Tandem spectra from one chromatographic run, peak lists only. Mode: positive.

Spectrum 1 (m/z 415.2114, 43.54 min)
70.936 (3), 72.906 (3), 74.063 (5), 80.921 (2), 88.051 (1), 98.979 (2), 108.999 (1), 110.132 (1), 111.138 (2), 118.844 (5), 119.145 (100), 120.084 (58), 123.029 (2), 129.063 (3), 133.006 (1), 134.134 (1), 136.037 (1), 142.069 (1), 147.015 (2), 150.063 (1), 180.917 (1), 202.142 (3), 205.102 (2), 216.189 (2), 255.072 (3), 259.164 (2), 259.888 (3), 298.299 (2), 310.185 (1), 317.087 (1), 327.940 (2), 329.822 (1), 339.168 (2), 344.842 (5), 345.953 (10), 399.821 (1)

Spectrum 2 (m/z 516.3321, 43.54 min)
72.977 (13), 80.896 (7), 83.081 (7), 84.090 (7), 91.047 (19), 116.930 (6), 120.117 (25), 120.928 (9), 128.988 (11), 133.171 (12), 184.038 (9), 202.066 (19), 220.992 (47), 225.044 (84), 239.101 (100), 242.022 (8), 243.231 (7), 281.212 (7), 285.304 (8), 294.895 (12), 298.843 (9), 355.120 (18), 356.366 (12), 356.736 (15), 359.141 (9), 366.656 (11), 367.184 (8), 387.310 (8), 416.262 (7), 426.380 (20), 457.329 (12), 461.511 (10), 485.243 (14), 499.062 (12), 499.376 (9), 500.026 (6)

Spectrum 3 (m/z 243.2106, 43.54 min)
54.941 (81), 56.984 (68), 67.008 (18), 69.091 (21), 81.044 (22), 93.086 (25), 95.075 (71), 97.058 (24), 98.903 (25), 101.971 (80), 105.060 (39), 109.122 (31), 111.106 (18), 113.027 (64), 116.956 (14), 119.157 (31), 121.128 (33), 123.122 (29), 131.165 (21), 133.109 (44), 134.932 (39), 141.037 (23), 142.902 (25), 145.059 (18), 147.070 (100), 149.154 (23), 157.113 (29), 159.011 (38), 160.968 (30), 173.025 (27), 175.136 (20), 187.157 (51), 198.157 (17), 201.068 (40), 215.202 (15), 225.087 (41)

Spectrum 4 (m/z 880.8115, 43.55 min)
74.022 (43), 81.074 (8), 82.995 (7), 95.068 (10), 96.071 (6), 110.040 (4), 111.005 (3), 121.003 (9), 123.124 (5), 136.141 (3), 149.019 (5), 151.180 (3), 184.076 (32), 185.045 (8), 265.203 (4), 266.136 (7), 267.215 (7), 273.197 (3), 305.878 (9), 551.680 (3), 576.578 (8), 577.536 (16), 578.520 (40), 578.951 (4), 579.545 (59), 580.488 (100), 581.017 (10), 581.524 (55), 583.478 (4), 603.589 (15), 604.610 (13), 605.589 (31), 606.601 (63), 607.550 (38), 608.539 (5), 624.717 (5)

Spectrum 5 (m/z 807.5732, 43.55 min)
86.061 (5), 124.992 (2), 146.979 (2), 184.058 (100), 184.988 (11), 602.481 (1), 624.652 (7), 748.286 (1), 748.628 (4)

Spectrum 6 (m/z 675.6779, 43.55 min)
81.058 (2), 83.101 (3), 95.075 (3), 109.112 (4), 121.069 (3), 123.075 (2), 135.156 (8), 147.068 (10), 149.041 (4), 160.999 (11), 163.096 (2), 175.091 (6), 184.056 (9), 189.152 (3), 203.191 (5), 215.190 (4), 217.181 (3), 219.273 (3), 233.255 (4), 243.223 (5), 247.222 (2), 257.179 (2), 259.245 (4), 287.273 (4), 355.876 (4), 368.952 (2), 369.388 (100), 383.768 (7), 425.880 (9), 440.792 (3), 467.900 (8), 482.897 (4), 509.957 (8), 524.911 (5), 551.918 (13), 675.680 (2)

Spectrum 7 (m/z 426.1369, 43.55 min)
54.918 (2), 56.977 (2), 59.961 (2), 69.083 (2), 83.106 (2), 85.118 (4), 88.066 (2), 101.005 (6), 111.006 (2), 137.020 (2), 142.047 (3), 155.006 (1), 158.962 (2), 228.879 (65), 230.751 (2), 246.110 (1), 246.964 (3), 270.968 (44), 278.295 (2), 289.058 (4), 305.240 (2), 347.014 (1), 348.714 (6), 349.110 (13), 351.851 (2), 355.709 (100), 356.205 (7), 357.812 (4), 369.200 (2), 370.042 (5), 382.339 (2), 383.693 (27), 397.727 (2), 401.863 (2), 408.050 (2), 409.151 (3)

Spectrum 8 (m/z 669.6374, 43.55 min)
71.086 (4), 80.961 (8), 83.011 (9), 94.935 (8), 107.091 (5), 107.976 (4), 109.045 (9), 111.121 (5), 121.033 (6), 135.013 (13), 147.057 (18), 147.920 (5), 149.176 (17), 151.087 (4), 161.025 (13), 161.976 (5), 165.203 (6), 175.047 (11), 189.157 (8), 200.998 (5), 202.062 (4), 203.199 (5), 215.987 (6), 233.107 (5), 243.120 (6), 244.193 (4), 245.259 (8), 248.112 (7), 258.237 (7), 259.164 (8), 287.253 (6), 288.031 (6), 301.368 (7), 370.379 (100), 371.134 (9), 372.414 (10)

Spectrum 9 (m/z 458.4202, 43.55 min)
70.965 (6), 74.032 (13), 85.001 (6), 104.937 (5), 109.017 (13), 120.994 (6), 123.128 (4), 125.862 (3), 127.057 (100), 148.919 (5), 153.008 (16), 157.198 (4), 163.062 (3), 164.922 (4), 181.040 (37), 184.993 (23), 199.121 (25), 203.179 (44), 216.061 (3), 229.052 (4), 254.185 (4), 265.308 (3), 291.069 (4), 308.244 (97), 311.143 (11), 315.253 (10), 354.300 (3), 355.903 (10), 356.824 (5), 358.901 (4), 360.090 (3), 384.267 (7), 387.106 (6), 394.478 (3), 395.150 (4), 402.336 (11)

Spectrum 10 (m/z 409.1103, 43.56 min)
69.003 (3), 85.101 (3), 88.033 (2), 94.998 (2), 100.914 (3), 101.942 (2), 109.116 (3), 111.129 (4), 121.082 (2), 124.910 (3), 149.162 (6), 177.040 (3), 180.944 (2), 190.896 (3), 205.129 (2), 228.995 (100), 243.176 (3), 247.071 (11), 259.300 (3), 271.077 (55), 279.195 (4), 285.053 (3), 289.172 (7), 290.197 (2), 302.827 (3), 307.694 (3), 334.898 (3), 349.141 (8), 353.057 (9), 355.179 (2), 367.171 (4), 373.232 (3), 380.959 (3), 383.069 (3), 384.817 (2), 391.274 (5)

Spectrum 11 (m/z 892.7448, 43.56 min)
95.031 (8), 135.083 (9), 177.218 (4), 184.156 (8), 231.153 (4), 275.131 (4), 296.949 (5), 310.801 (9), 326.291 (6), 339.070 (100), 341.032 (10), 341.334 (4), 354.670 (7), 354.975 (7), 387.198 (4), 508.800 (4), 539.133 (5), 581.814 (5), 590.248 (4), 591.284 (39), 593.412 (23), 593.916 (4), 594.403 (7), 605.738 (11), 606.118 (3), 618.918 (5), 623.750 (5), 640.707 (4), 678.476 (4), 709.662 (7), 748.395 (4), 780.523 (4), 807.774 (5), 815.813 (4), 845.670 (29), 892.738 (17)

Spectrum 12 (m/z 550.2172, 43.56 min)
70.937 (5), 71.985 (3), 81.072 (4), 83.106 (6), 86.106 (2), 95.041 (8), 97.039 (3), 109.117 (4), 137.076 (3), 148.952 (3), 221.174 (4), 223.107 (5), 224.953 (3), 226.043 (3), 226.985 (3), 228.027 (3), 239.161 (11), 240.101 (9), 241.083 (8), 296.154 (2), 297.004 (3), 298.172 (4), 298.941 (2), 301.094 (3), 302.286 (2), 355.168 (3), 356.117 (3), 356.763 (30), 383.843 (2), 384.702 (100), 425.741 (3), 426.811 (65), 468.893 (38), 497.247 (3), 510.827 (14), 511.315 (2)

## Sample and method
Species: Homo sapiens
Instrument: Orbitrap Eclipse
Study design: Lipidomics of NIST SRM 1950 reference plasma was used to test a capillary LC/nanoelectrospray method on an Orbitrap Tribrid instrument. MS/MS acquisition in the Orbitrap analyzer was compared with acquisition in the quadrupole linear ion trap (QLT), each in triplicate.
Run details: material: plasma (NIST SRM 1950 reference material); method: MS/MS in quadrupole linear ion trap
Project: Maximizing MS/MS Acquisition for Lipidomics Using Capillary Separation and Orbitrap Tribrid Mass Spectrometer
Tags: lipidomics, nanoLC, tribrid instrument
